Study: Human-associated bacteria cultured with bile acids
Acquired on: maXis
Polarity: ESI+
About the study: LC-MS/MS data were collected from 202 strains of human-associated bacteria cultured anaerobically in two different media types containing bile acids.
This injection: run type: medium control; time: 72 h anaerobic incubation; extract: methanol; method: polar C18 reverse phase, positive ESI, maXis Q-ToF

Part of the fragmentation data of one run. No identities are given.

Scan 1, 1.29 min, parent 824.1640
m/z 132.1016 (24); 149.0399 (3); 185.1236 (3); 196.0267 (3); 203.1373 (32); 260.1250 (3); 262.8945 (4); 279.2285 (3); 318.1277 (4); 326.1871 (3); 381.1883 (3); 425.4916 (3); 449.2723 (3); 454.1534 (4); 475.9674 (3); 497.2504 (3); 505.0767 (3); 517.6871 (4); 547.7148 (3); 584.0372 (4); 585.3194 (4); 587.8062 (3); 596.2481 (3); 597.2531 (3); 622.0280 (100); 623.0300 (10); 662.3499 (7); 763.0568 (3).

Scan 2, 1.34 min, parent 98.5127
m/z 78.9833 (21); 80.9745 (100); 87.0050 (18).

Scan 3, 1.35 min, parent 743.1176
m/z 105.0717 (13); 106.0734 (9); 122.0983 (5); 203.0614 (5); 211.1415 (6); 231.1301 (5); 252.0902 (5); 260.1942 (8); 275.0673 (5); 277.1279 (10); 284.0403 (7); 285.0971 (6); 316.0089 (6); 411.1709 (5); 497.7761 (7); 511.9581 (5); 529.1467 (6); 532.3184 (9); 539.1454 (9); 582.0125 (5); 622.0319 (100); 623.0237 (10); 623.0835 (7); 632.7962 (6); 645.0252 (7); 646.9739 (5); 664.0342 (5); 705.9750 (6).

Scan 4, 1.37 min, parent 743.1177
m/z 79.0544 (4); 105.0699 (59); 122.0944 (28); 127.0746 (5); 152.0602 (9); 189.0821 (4); 205.0112 (4); 292.0616 (4); 298.1002 (4); 301.1779 (5); 353.0087 (4); 430.9330 (4); 432.3640 (7); 449.6983 (4); 459.4594 (4); 484.1053 (6); 534.1138 (4); 540.0176 (9); 598.3290 (4); 620.5762 (5); 622.0286 (100); 623.0264 (10); 624.0266 (9); 624.2026 (5); 643.2157 (4); 669.7698 (5); 690.8038 (4); 707.2565 (5).

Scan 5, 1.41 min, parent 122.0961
m/z 75.0193 (5); 77.0378 (31); 78.0427 (4); 78.9824 (5); 79.0552 (41); 79.9426 (5); 80.0554 (18); 80.9822 (6); 81.0612 (5); 85.0570 (4); 95.0493 (22); 100.9473 (6); 103.0535 (78); 104.0565 (11); 105.0430 (12); 105.0695 (100); 106.0737 (10); 118.9716 (5).

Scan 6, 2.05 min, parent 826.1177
m/z 114.9226 (2); 146.0640 (3); 147.0748 (1); 159.0879 (2); 165.0530 (1); 170.0588 (2); 188.0714 (22); 189.0747 (3); 203.0513 (1); 205.0970 (12); 206.1006 (3); 216.1046 (2); 280.1166 (2); 375.1786 (2); 404.9856 (2); 409.6899 (2); 416.8633 (1); 479.0171 (2); 488.2544 (2); 513.8977 (2); 539.9998 (1); 621.8839 (1); 622.0283 (100); 622.9210 (1); 623.0312 (19); 790.9522 (1); 808.1701 (2); 822.4536 (1).

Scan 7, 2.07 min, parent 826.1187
m/z 146.0546 (1); 159.0903 (2); 168.9558 (1); 188.0704 (37); 189.0722 (4); 205.0974 (15); 206.0994 (1); 537.0360 (1); 540.0009 (4); 574.1980 (1); 621.8742 (1); 622.0294 (100); 623.0345 (16); 624.0522 (2).

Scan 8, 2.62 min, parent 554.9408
m/z 84.0448 (87); 86.0599 (67); 86.0969 (92); 101.0708 (53); 102.0557 (47); 120.0805 (100); 127.0832 (36); 129.1024 (73); 136.0746 (36); 147.1138 (36); 155.0817 (87); 169.1338 (59); 175.1157 (35); 181.0967 (36); 185.1684 (48); 226.1237 (46); 229.1547 (47); 231.1227 (44); 286.1711 (53); 325.1816 (36); 327.2027 (55); 342.1324 (38); 411.1913 (45); 435.2729 (40); 497.7469 (36); 528.2851 (37); 534.6449 (37); 552.2554 (41).

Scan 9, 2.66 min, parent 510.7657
m/z 84.0433 (9); 84.0814 (21); 86.0979 (13); 103.0522 (9); 104.0526 (13); 116.0690 (10); 120.0818 (12); 129.1033 (15); 146.0584 (21); 159.0923 (16); 166.0851 (11); 167.1176 (8); 170.0585 (12); 183.1470 (34); 184.1471 (9); 186.1225 (16); 188.0696 (100); 189.0725 (10); 199.1773 (10); 205.0980 (36); 211.1435 (22); 269.1813 (8); 273.1483 (8); 338.1894 (10); 357.0407 (9); 412.2206 (10); 415.2327 (14); 475.2472 (18).

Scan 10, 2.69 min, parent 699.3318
m/z 86.0972 (58); 87.0572 (34); 155.0806 (41); 191.0492 (37); 208.0741 (37); 211.1399 (36); 241.0809 (31); 258.1420 (30); 284.1201 (74); 302.1709 (44); 369.2156 (35); 390.1840 (51); 390.2198 (49); 397.2087 (91); 442.7271 (45); 443.2326 (51); 492.2599 (31); 496.2768 (73); 499.2424 (33); 499.7426 (48); 508.2476 (60); 519.2294 (31); 528.2769 (67); 556.7414 (32); 584.1140 (38); 618.2072 (43); 625.3229 (49); 657.3222 (100).

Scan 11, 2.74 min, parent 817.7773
m/z 86.1002 (22); 129.0664 (15); 129.0997 (30); 141.0986 (16); 169.0946 (27); 173.0963 (20); 189.0837 (19); 201.1261 (17); 211.1453 (16); 217.1337 (38); 219.1501 (65); 245.1267 (30); 247.1443 (69); 248.1441 (31); 286.1312 (20); 318.1254 (18); 318.1825 (100); 325.1462 (17); 332.1830 (16); 508.2613 (17); 518.2931 (18); 630.6705 (16); 642.3401 (23); 713.0528 (24); 732.8929 (21); 735.7472 (23); 814.6240 (16); 817.7867 (17).

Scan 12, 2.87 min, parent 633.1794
m/z 86.0952 (1); 120.0818 (2); 129.1046 (1); 136.0733 (1); 153.0186 (2); 185.1754 (1); 203.0294 (1); 219.0170 (1); 266.1455 (1); 303.0875 (9); 304.0877 (1); 325.0702 (7); 331.1013 (15); 332.0991 (2); 337.0565 (3); 341.0317 (3); 359.0486 (1); 377.0581 (2); 395.0665 (3); 419.0661 (2); 445.0835 (1); 476.1161 (1); 483.1169 (4); 486.0882 (1); 487.1163 (1); 503.0846 (3); 631.1714 (1); 633.1797 (100).

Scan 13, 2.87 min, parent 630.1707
m/z 85.0285 (7); 120.0814 (4); 147.0777 (4); 153.0185 (10); 227.1014 (5); 258.1340 (4); 301.0651 (6); 303.0857 (100); 304.0892 (15); 316.0636 (5); 325.0673 (12); 326.1587 (4); 331.0637 (7); 331.1013 (53); 332.0935 (5); 334.0788 (10); 340.1671 (4); 341.0287 (5); 359.0446 (6); 383.1900 (4); 387.2450 (5); 401.0690 (7); 419.0638 (9); 476.1162 (29); 483.1080 (10); 485.1288 (5); 503.0825 (5); 521.0964 (6).

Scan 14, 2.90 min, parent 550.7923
m/z 86.0964 (31); 110.0728 (15); 128.0690 (9); 136.0765 (56); 155.0789 (22); 159.0921 (20); 183.1451 (15); 184.1481 (9); 213.0869 (21); 217.1345 (18); 230.1137 (100); 231.1120 (10); 233.1313 (9); 235.1420 (21); 245.1277 (9); 246.1329 (12); 252.1297 (13); 266.1604 (11); 325.1382 (9); 337.2227 (49); 339.1458 (12); 360.0912 (9); 365.2157 (26); 401.0942 (9); 464.2834 (9); 468.2457 (11); 508.3448 (9); 520.2953 (9).

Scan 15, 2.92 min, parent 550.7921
m/z 115.0912 (7); 116.0718 (9); 120.0846 (15); 128.0191 (7); 129.1084 (8); 133.0642 (18); 136.0791 (7); 159.0894 (8); 173.1316 (7); 183.1471 (9); 187.1396 (8); 211.1450 (7); 213.0859 (15); 217.1321 (12); 226.1197 (11); 230.1133 (100); 231.1230 (10); 235.1439 (13); 245.1299 (15); 252.1350 (9); 337.2232 (31); 338.2317 (10); 360.1905 (9); 365.2187 (28); 409.4590 (7); 464.2864 (10); 487.2195 (8); 494.0042 (8).

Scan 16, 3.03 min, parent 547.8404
m/z 86.0967 (41); 134.0470 (5); 175.0849 (7); 183.1473 (7); 185.1657 (8); 187.1501 (5); 196.8666 (8); 218.1349 (6); 231.1216 (7); 231.1701 (17); 240.1569 (6); 265.8229 (6); 313.6965 (12); 342.1834 (10); 343.8936 (5); 358.1599 (7); 362.2147 (7); 362.7176 (10); 376.2169 (100); 376.7157 (23); 391.7994 (8); 395.0782 (11); 410.2591 (8); 432.7540 (9); 433.2560 (12); 463.2713 (5); 489.8116 (7); 499.2852 (8).

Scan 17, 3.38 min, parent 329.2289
m/z 83.0138 (7); 84.9586 (10); 86.0952 (11); 98.9874 (5); 102.0913 (9); 123.1172 (7); 134.9221 (7); 136.0732 (6); 145.0450 (8); 155.0045 (5); 158.0815 (7); 173.0480 (5); 176.0046 (5); 185.0322 (6); 191.0208 (5); 193.0266 (7); 202.1085 (11); 208.9957 (5); 210.1127 (6); 222.0382 (5); 226.9425 (6); 231.1470 (8); 252.1506 (5); 269.1343 (5); 276.8927 (7); 285.1742 (6); 310.9181 (6); 329.2297 (100).

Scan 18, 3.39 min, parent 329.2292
m/z 112.0493 (8); 114.0587 (10); 126.0534 (5); 127.0203 (6); 152.0607 (12); 164.9930 (8); 168.1114 (15); 172.9055 (10); 178.1245 (5); 181.1300 (10); 187.0692 (8); 188.1215 (8); 203.1745 (5); 226.0615 (8); 245.0820 (6); 255.1313 (7); 257.8159 (8); 261.9616 (8); 269.9561 (11); 277.0971 (6); 283.1887 (10); 285.0417 (6); 287.9175 (10); 288.8354 (8); 319.1026 (9); 320.8270 (7); 326.7570 (6); 329.2288 (100).

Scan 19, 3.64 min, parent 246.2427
m/z 88.0745 (11); 97.0487 (4); 98.0620 (7); 102.0869 (5); 106.0869 (12); 114.0448 (5); 129.0677 (4); 129.9531 (4); 149.0474 (4); 155.8822 (4); 159.0785 (4); 160.0758 (4); 165.0085 (4); 166.9685 (4); 181.9895 (4); 184.0757 (7); 197.0108 (4); 198.2107 (5); 203.0231 (4); 203.2188 (4); 203.9174 (4); 204.2296 (4); 212.0670 (7); 228.2302 (6); 229.2322 (5); 240.8782 (5); 244.2066 (5); 246.2406 (100).

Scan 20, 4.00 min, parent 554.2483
m/z 91.0572 (3); 120.0795 (3); 131.0023 (3); 142.9474 (5); 174.9704 (3); 184.0724 (3); 185.1285 (4); 227.0723 (4); 282.9177 (3); 283.0975 (3); 289.8715 (3); 315.1482 (3); 343.0137 (4); 355.2614 (3); 356.2252 (3); 365.3942 (3); 392.8672 (3); 401.3321 (5); 412.1313 (4); 422.2708 (3); 479.2292 (3); 479.3150 (4); 500.2226 (4); 501.2377 (4); 519.2301 (5); 536.2387 (14); 546.7758 (4); 554.2490 (100).

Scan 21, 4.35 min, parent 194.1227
m/z 77.0402 (17); 78.9662 (6); 80.9744 (7); 97.9903 (6); 107.0487 (54); 135.0440 (100); 136.0472 (5); 136.9308 (22); 136.9964 (3); 137.0534 (5); 141.9677 (7); 144.9571 (6); 152.9268 (5); 156.9590 (7); 158.9600 (5); 167.9706 (8); 170.9132 (12); 172.9441 (3); 190.0687 (6); 192.1376 (5); 194.1198 (17).

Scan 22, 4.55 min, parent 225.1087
m/z 79.0521 (15); 81.0709 (38); 83.0843 (14); 84.9594 (13); 95.0868 (21); 98.9740 (14); 99.0416 (17); 105.9339 (13); 117.9810 (14); 118.9392 (19); 137.9640 (14); 146.9994 (16); 154.9768 (14); 156.0358 (17); 165.1737 (20); 167.9709 (14); 168.0608 (16); 169.0360 (22); 176.9985 (14); 191.9951 (16); 193.0013 (15); 206.9928 (13); 207.0314 (100); 207.0682 (19); 209.0085 (44); 209.0315 (26); 210.0090 (20); 221.0866 (15).

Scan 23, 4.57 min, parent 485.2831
m/z 98.9823 (37); 99.9894 (10); 147.1167 (10); 151.1463 (11); 155.0074 (16); 168.9818 (14); 171.1216 (13); 173.0201 (24); 175.0011 (13); 202.1042 (11); 232.8911 (11); 234.0720 (10); 274.0577 (12); 274.8812 (13); 277.2669 (13); 313.2122 (11); 313.2742 (100); 313.3840 (13); 314.2738 (51); 318.0930 (13); 333.0515 (13); 334.3922 (10); 345.0269 (11); 348.8831 (14); 386.1791 (11); 402.9835 (15); 406.9939 (12); 437.3129 (13).

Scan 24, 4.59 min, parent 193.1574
m/z 82.9308 (6); 84.9606 (6); 90.9042 (3); 107.0474 (11); 107.9286 (4); 114.9711 (6); 122.9457 (7); 123.9659 (6); 131.9538 (8); 132.9662 (5); 133.0650 (4); 133.9540 (10); 134.8412 (7); 135.0434 (100); 136.0437 (11); 137.0151 (4); 145.1001 (4); 150.9326 (7); 170.9108 (6); 174.0383 (5); 174.9513 (7); 177.0236 (4); 181.0698 (5); 188.9255 (14).

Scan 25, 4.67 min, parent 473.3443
m/z 99.9878 (5); 133.9677 (4); 136.9317 (7); 140.0692 (4); 154.9435 (4); 161.0627 (6); 180.0482 (5); 184.0737 (5); 185.1397 (11); 197.8921 (6); 201.1270 (5); 227.0941 (5); 227.1391 (4); 262.2395 (4); 269.0801 (5); 293.0310 (6); 369.1818 (4); 371.8272 (5); 401.1958 (4); 406.7344 (4); 409.3167 (6); 424.6907 (7); 431.2822 (4); 438.2241 (5); 447.3024 (4); 449.1151 (4); 459.1795 (4); 473.3472 (100).

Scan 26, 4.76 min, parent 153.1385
m/z 90.8993 (8); 92.8996 (9); 98.0849 (8); 99.0863 (11); 111.0925 (8); 125.8784 (5); 130.9662 (8); 133.9473 (10); 153.1366 (100).

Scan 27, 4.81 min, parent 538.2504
m/z 104.1103 (10); 132.0157 (5); 152.0567 (6); 181.0926 (5); 184.0763 (20); 185.9669 (5); 275.0756 (6); 278.8778 (6); 283.1323 (5); 337.1219 (5); 343.8999 (6); 350.8425 (5); 369.0961 (6); 369.9070 (8); 394.8871 (6); 410.0731 (7); 411.6845 (6); 416.9459 (5); 423.0457 (5); 431.1899 (6); 438.2591 (6); 480.8862 (5); 484.2933 (5); 493.9672 (7); 502.2411 (9); 502.4200 (7); 520.2382 (8); 538.2491 (100).

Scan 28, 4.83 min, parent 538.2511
m/z 104.1087 (9); 184.0722 (4); 203.0016 (5); 226.0381 (4); 237.0599 (4); 268.8725 (4); 269.0889 (5); 276.2964 (5); 291.0687 (7); 293.1941 (5); 323.1979 (4); 325.1035 (6); 355.1962 (5); 399.0327 (4); 414.2451 (4); 446.9759 (9); 447.9470 (5); 448.1289 (5); 479.2247 (5); 479.5300 (5); 485.1989 (5); 502.2226 (11); 518.3309 (4); 520.2485 (9); 520.7170 (5); 521.2513 (12); 522.2386 (6); 538.2523 (100).

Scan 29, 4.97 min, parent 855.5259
m/z 110.0694 (4); 126.0572 (5); 187.1442 (4); 215.1440 (4); 216.0676 (4); 241.0829 (5); 247.1721 (5); 290.1700 (5); 355.2618 (14); 372.1192 (5); 373.2705 (5); 405.3943 (5); 429.2333 (5); 431.2756 (13); 447.2445 (43); 448.2522 (17); 449.2467 (5); 456.2531 (7); 465.1682 (5); 465.2533 (48); 466.2585 (10); 483.2642 (21); 484.2606 (5); 506.9528 (4); 512.3240 (4); 559.3113 (4); 712.3160 (4); 855.5297 (100).

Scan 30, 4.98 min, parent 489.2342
m/z 80.9433 (18); 105.0695 (13); 199.0881 (11); 263.0542 (13); 295.2408 (12); 313.2731 (13); 318.0813 (11); 322.1506 (17); 337.2555 (15); 355.2885 (21); 357.1802 (12); 363.2075 (13); 376.1830 (21); 411.2371 (15); 429.2271 (39); 431.2800 (100); 432.2755 (11); 435.2171 (12); 447.2418 (94); 448.2441 (22); 451.2316 (12); 453.2635 (45); 454.2642 (24); 455.2787 (13); 457.2427 (14); 465.2551 (97); 466.2498 (12); 483.2729 (29).

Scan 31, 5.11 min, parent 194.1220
m/z 78.0472 (7); 98.0616 (6); 101.9516 (5); 107.0493 (45); 119.9588 (6); 122.0929 (3); 127.9387 (5); 128.9499 (6); 135.0435 (100); 136.9232 (12); 141.9703 (5); 150.0383 (5); 153.1136 (5); 154.9415 (7); 161.0700 (7); 167.9178 (6); 168.9273 (6); 170.9414 (4); 171.0282 (6); 172.9489 (5); 174.8781 (5); 174.9873 (5); 180.9089 (8); 187.9343 (6); 188.9224 (6).

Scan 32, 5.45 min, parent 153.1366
m/z 84.9593 (9); 86.9934 (11); 90.0345 (8); 94.8972 (5); 96.0828 (26); 97.9283 (6); 98.0842 (15); 115.9430 (4); 116.9706 (9); 121.9659 (7); 125.1085 (9); 136.9339 (9); 140.9483 (9); 148.9656 (6); 151.0129 (9); 153.1355 (100).

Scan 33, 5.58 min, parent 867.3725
m/z 120.0835 (7); 169.1296 (4); 195.1118 (4); 230.1159 (4); 240.8802 (3); 251.1199 (5); 308.2003 (3); 338.8657 (4); 352.9294 (3); 377.1745 (5); 439.1981 (4); 453.0559 (3); 453.1671 (100); 454.1704 (40); 454.9539 (4); 455.1709 (13); 509.3169 (3); 515.9139 (5); 519.0449 (6); 550.4814 (4); 632.7549 (3); 646.9217 (5); 658.3166 (4); 665.8635 (3); 723.8597 (4); 731.1677 (3); 853.1190 (5); 853.3065 (3).

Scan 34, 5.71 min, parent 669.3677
m/z 86.0968 (7); 115.9564 (8); 128.9461 (7); 159.1077 (7); 203.0058 (8); 261.8551 (9); 262.9180 (15); 283.0764 (8); 283.8557 (7); 307.0774 (10); 315.9900 (10); 323.2301 (10); 344.3835 (7); 416.3170 (8); 463.2503 (7); 468.8252 (7); 472.3509 (10); 477.9371 (8); 508.7867 (9); 539.1906 (9); 571.1658 (8); 576.0753 (7); 579.1971 (7); 579.3108 (7); 596.2936 (7); 625.8450 (12); 667.3657 (7); 669.3741 (100).

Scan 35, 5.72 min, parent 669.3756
m/z 80.9502 (9); 99.9872 (7); 125.0916 (10); 131.0552 (9); 168.9555 (8); 182.9839 (8); 185.0909 (7); 189.1155 (8); 253.1409 (8); 270.2075 (7); 275.8775 (8); 291.0728 (8); 298.9811 (8); 314.8881 (8); 319.1351 (7); 383.6667 (8); 390.7577 (8); 415.1759 (7); 430.1877 (8); 433.1819 (7); 441.1686 (9); 465.7703 (7); 486.2378 (11); 490.7820 (10); 500.7133 (11); 622.0370 (9); 667.4453 (8); 669.3673 (100).

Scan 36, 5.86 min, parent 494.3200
m/z 83.0867 (10); 104.1065 (26); 105.1121 (8); 107.0561 (9); 119.0838 (8); 124.9998 (11); 134.9782 (11); 154.9413 (7); 184.0737 (100); 186.0784 (8); 214.9954 (8); 215.1797 (10); 236.8482 (10); 248.8836 (9); 250.0760 (8); 266.9924 (8); 285.1677 (9); 291.0444 (9); 295.0713 (9); 298.2509 (10); 316.2728 (9); 321.0133 (8); 353.8372 (10); 381.1768 (8); 394.9716 (15); 430.8637 (8); 434.0058 (9); 491.2871 (10).

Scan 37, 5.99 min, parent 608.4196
m/z 147.1162 (1); 175.1493 (2); 195.1360 (2); 201.1626 (2); 215.1779 (2); 243.2101 (3); 247.1680 (2); 275.2045 (2); 301.2168 (2); 321.2599 (2); 339.2726 (3); 357.2784 (100); 358.2817 (22); 394.2632 (3); 403.2666 (3); 412.2756 (5); 412.7743 (2); 413.2416 (2); 421.2779 (3); 421.7798 (3); 431.2475 (12); 432.2503 (5); 449.2578 (15); 450.2643 (8); 467.2677 (10); 468.2706 (3); 599.4100 (2); 608.4197 (4).

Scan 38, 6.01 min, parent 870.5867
m/z 82.9442 (2); 93.0697 (2); 216.0663 (4); 263.2421 (6); 304.8692 (2); 306.2419 (2); 306.2771 (2); 314.1489 (2); 337.2762 (100); 338.2749 (9); 339.2784 (2); 351.3013 (2); 411.1912 (2); 417.2400 (4); 460.2819 (21); 461.2844 (5); 462.3127 (2); 473.2412 (5); 474.2457 (4); 475.2376 (5); 476.2437 (2); 478.2923 (68); 479.2969 (21); 480.2899 (2); 483.1962 (4); 608.4224 (2); 726.8199 (2); 840.5052 (2).

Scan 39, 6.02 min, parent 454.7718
m/z 83.0870 (4); 107.0884 (5); 119.0879 (4); 136.9358 (5); 137.1315 (4); 161.1333 (4); 163.1513 (5); 184.1219 (5); 217.0985 (5); 221.1561 (8); 301.2189 (4); 312.1474 (5); 333.2005 (5); 337.2197 (5); 339.2738 (9); 356.2645 (5); 357.2800 (34); 358.2841 (16); 407.2477 (6); 415.2820 (100); 416.2820 (21); 417.2911 (5); 431.2482 (10); 432.2437 (4); 433.2647 (4); 433.2953 (14); 449.2637 (11); 450.2655 (5).

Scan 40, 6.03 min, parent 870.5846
m/z 173.0215 (4); 198.0532 (9); 216.0678 (7); 217.1382 (4); 263.2415 (4); 306.2876 (6); 337.2735 (100); 338.2829 (10); 358.2872 (6); 411.1923 (5); 417.2516 (4); 429.2076 (6); 457.2172 (5); 460.2807 (27); 461.2891 (10); 473.2462 (23); 474.2701 (5); 475.2367 (21); 475.7873 (10); 476.8236 (6); 478.2911 (77); 479.2126 (4); 479.3041 (13); 480.2198 (4); 480.2966 (8); 503.3348 (4); 520.3428 (4); 600.8929 (5).

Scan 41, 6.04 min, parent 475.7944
m/z 104.1082 (30); 167.0452 (13); 184.0765 (57); 216.0657 (17); 240.1003 (50); 250.1827 (14); 263.2375 (14); 280.1509 (18); 289.1548 (21); 291.1498 (12); 319.2635 (13); 337.2090 (30); 337.2756 (100); 338.2776 (26); 413.2367 (31); 415.2791 (16); 416.2843 (14); 429.2304 (13); 431.2457 (39); 432.2409 (27); 433.2994 (22); 437.2693 (17); 449.2575 (51); 450.2625 (24); 467.2725 (36); 468.2742 (22); 473.2174 (24); 474.2025 (16).

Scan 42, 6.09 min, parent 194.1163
m/z 85.9723 (11); 92.9013 (8); 96.9939 (10); 105.0677 (4); 107.0487 (80); 118.9847 (14); 119.9502 (8); 122.0639 (10); 123.9626 (17); 132.9006 (7); 133.1077 (10); 135.0444 (100); 136.0455 (5); 136.9522 (6); 145.9301 (10); 147.0911 (5); 149.0477 (7); 154.9451 (6); 166.9274 (8); 170.9108 (9); 186.9276 (10); 194.1162 (22).

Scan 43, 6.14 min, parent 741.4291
m/z 104.1084 (11); 184.0766 (7); 194.0065 (8); 214.9937 (6); 249.1539 (6); 284.1956 (6); 312.1342 (6); 333.9468 (7); 401.1896 (7); 401.2911 (6); 420.1655 (6); 450.7377 (6); 459.2505 (6); 462.9356 (6); 466.8304 (6); 471.5314 (8); 498.9861 (7); 553.7348 (6); 653.3776 (6); 669.3757 (8); 670.3533 (6); 676.5797 (9); 679.1311 (6); 680.2239 (8); 695.9495 (6); 738.5032 (10); 739.5092 (8); 741.4276 (100).

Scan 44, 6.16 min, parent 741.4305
m/z 87.0556 (9); 104.1120 (8); 113.9659 (11); 122.0295 (9); 241.9384 (7); 273.0816 (7); 295.0761 (9); 337.2713 (8); 339.2655 (9); 353.2076 (10); 356.8130 (7); 372.9312 (9); 377.2477 (7); 382.7745 (8); 396.9094 (14); 401.1637 (9); 422.8470 (14); 452.0585 (10); 463.9019 (9); 468.6872 (7); 539.9962 (8); 622.0686 (9); 684.8393 (7); 728.9375 (9); 737.4742 (8); 738.5042 (19); 739.5312 (15); 741.4334 (100).

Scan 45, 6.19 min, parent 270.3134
m/z 81.0681 (7); 84.9584 (8); 85.0997 (12); 88.0737 (9); 91.0540 (7); 119.0876 (8); 136.9308 (4); 146.1080 (5); 146.9762 (9); 149.1369 (7); 155.1107 (7); 158.1572 (8); 160.0915 (7); 180.9007 (8); 186.2217 (18); 187.2248 (5); 188.0776 (6); 189.9185 (6); 198.9979 (9); 201.8532 (6); 205.0420 (11); 214.0051 (6); 215.0591 (6); 229.1673 (7); 232.0719 (4); 235.1184 (6); 245.0988 (7); 270.3139 (100).

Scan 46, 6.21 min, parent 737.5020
m/z 99.9869 (12); 128.9515 (11); 217.0834 (9); 218.9151 (11); 231.0308 (13); 242.8882 (9); 252.9158 (9); 274.9589 (12); 279.1662 (12); 325.2310 (12); 379.2108 (10); 406.3566 (16); 416.9247 (11); 438.8367 (10); 446.3982 (10); 458.7420 (11); 465.1713 (11); 491.2414 (13); 495.2410 (9); 521.3413 (9); 545.2635 (10); 550.8180 (12); 556.2111 (10); 600.2108 (9); 604.6119 (10); 633.3115 (9); 667.2391 (10); 737.5044 (100).

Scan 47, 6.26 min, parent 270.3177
m/z 83.0860 (14); 84.9625 (13); 88.9501 (12); 96.0820 (11); 112.9943 (10); 114.0164 (15); 118.0876 (12); 136.9304 (11); 139.1129 (15); 157.0288 (10); 165.0216 (10); 179.1034 (14); 184.0678 (10); 184.2032 (24); 185.2085 (8); 186.2211 (100); 187.2240 (18); 194.9761 (9); 202.9875 (10); 205.9338 (13); 207.0371 (11); 216.9797 (11); 218.8656 (12); 228.0769 (8); 245.9356 (10); 254.2538 (12); 258.8636 (12); 261.8924 (9).

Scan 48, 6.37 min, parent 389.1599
m/z 76.9345 (4); 91.0550 (15); 135.1174 (6); 139.0449 (5); 181.0392 (7); 192.1127 (5); 211.0226 (42); 211.0629 (4); 212.0125 (6); 218.9819 (5); 229.0342 (33); 230.0320 (10); 231.0434 (5); 247.0459 (100); 248.0466 (13); 275.2012 (4); 279.1051 (6); 287.0555 (24); 288.0565 (8); 289.0513 (5); 290.0267 (5); 291.0796 (5); 305.0632 (16); 323.0732 (43); 324.0773 (18); 325.0695 (6); 332.1483 (4); 349.9354 (5).

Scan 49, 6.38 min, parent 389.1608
m/z 80.9467 (13); 91.0525 (23); 117.9594 (9); 153.0052 (10); 165.0721 (7); 186.9932 (9); 190.0228 (10); 211.0245 (66); 212.0202 (17); 212.0597 (7); 213.0187 (8); 227.1716 (8); 229.0368 (58); 244.1788 (6); 247.0452 (100); 248.0299 (6); 254.0694 (18); 269.0356 (13); 287.0554 (78); 288.0534 (36); 289.0519 (11); 305.0670 (23); 323.0753 (51); 324.0786 (16); 325.0119 (6); 325.0560 (12); 342.1344 (7); 361.0051 (7).

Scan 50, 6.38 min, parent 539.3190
m/z 79.0550 (1); 80.9475 (1); 104.1089 (2); 121.0989 (2); 123.0653 (1); 162.9056 (2); 164.9284 (1); 184.0662 (2); 230.0502 (1); 264.0112 (2); 264.2701 (3); 273.1608 (2); 290.2648 (2); 317.0558 (2); 335.1912 (2); 339.2911 (2); 342.2137 (1); 363.1596 (2); 365.2289 (1); 368.8033 (2); 377.1323 (1); 400.9837 (2); 407.2083 (2); 412.1572 (2); 438.2962 (1); 483.2348 (2); 504.3405 (1); 539.3179 (100).

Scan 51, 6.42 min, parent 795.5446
m/z 116.9673 (5); 123.1173 (5); 131.9321 (5); 133.9725 (4); 154.1332 (5); 186.0718 (13); 204.0338 (4); 226.0235 (4); 264.2692 (5); 277.2134 (5); 305.0032 (4); 309.1314 (4); 314.0241 (6); 317.2030 (4); 354.2296 (5); 387.1808 (4); 411.3003 (4); 413.2029 (4); 439.1449 (4); 474.1217 (5); 477.0760 (4); 478.3203 (4); 532.4828 (4); 538.5186 (4); 566.4092 (4); 626.9738 (4); 714.9209 (4); 795.5444 (100).
